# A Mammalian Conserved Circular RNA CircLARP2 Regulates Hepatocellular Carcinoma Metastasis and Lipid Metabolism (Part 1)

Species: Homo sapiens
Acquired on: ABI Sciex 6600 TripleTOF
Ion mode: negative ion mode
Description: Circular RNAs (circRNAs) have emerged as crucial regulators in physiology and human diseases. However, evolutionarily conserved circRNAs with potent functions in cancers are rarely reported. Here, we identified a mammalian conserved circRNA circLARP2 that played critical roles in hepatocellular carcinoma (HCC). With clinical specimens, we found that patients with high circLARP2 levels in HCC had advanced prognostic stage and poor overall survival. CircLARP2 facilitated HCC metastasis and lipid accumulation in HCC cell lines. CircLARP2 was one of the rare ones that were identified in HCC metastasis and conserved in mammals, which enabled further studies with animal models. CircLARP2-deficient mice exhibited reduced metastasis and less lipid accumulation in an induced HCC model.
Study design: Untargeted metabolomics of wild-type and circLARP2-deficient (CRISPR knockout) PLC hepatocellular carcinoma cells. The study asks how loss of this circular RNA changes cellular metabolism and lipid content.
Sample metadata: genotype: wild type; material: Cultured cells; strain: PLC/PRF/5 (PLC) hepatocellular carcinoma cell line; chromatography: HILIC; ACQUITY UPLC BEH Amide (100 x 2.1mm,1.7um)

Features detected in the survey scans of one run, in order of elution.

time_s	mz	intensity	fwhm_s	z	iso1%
704	844.591	8.0e5	11	1	53
704	867.635	6.3e5	22	-	-
704	1669.290	4.7e5	8	1	127
704	598.543	2.5e5	6	-	-
704	1567.204	2.4e5	12	-	-
705	688.530	1.4e6	11	1	53
705	816.579	1.2e6	18	1	47
705	568.533	1.1e6	6	1	37
705	882.624	8.6e5	9	1	50
705	789.560	3.9e5	8	-	-
706	1556.167	9.6e5	7	1	106
706	988.699	9.5e5	8	-	-
706	1582.185	5.2e5	7	1	103
706	1579.219	4.4e5	10	1	91
706	1205.792	2.6e5	8	-	-
706	1667.330	2.3e5	6	-	-
706	862.562	1.7e5	7	-	-
706	1537.208	1.7e5	4	-	-
706	798.645	1.4e5	4	-	-
707	923.652	1.1e6	14	1	56
707	942.692	2.3e5	7	1	65
707	1712.262	2.3e5	9	-	-
707	985.621	1.7e5	9	1	64
708	836.545	1.4e6	7	1	49
708	1553.203	2.6e5	5	1	85
708	898.514	2.5e5	5	1	46
708	1641.310	1.7e5	6	-	-
708	1497.112	1.4e5	5	-	-
709	897.636	8.2e5	8	1	51
709	968.587	3.0e5	11	-	-
709	934.659	2.9e5	13	1	57
709	904.532	2.3e5	6	-	-
709	1502.157	2.3e5	9	1	77
709	1625.152	1.7e5	4	-	-
709	782.610	1.4e5	14	-	-
710	694.601	3.0e5	5	1	55
710	1528.171	2.1e5	9	1	87
710	1038.681	2.0e5	6	-	-
710	722.515	1.4e5	13	-	-
711	842.593	1.1e6	18	1	54
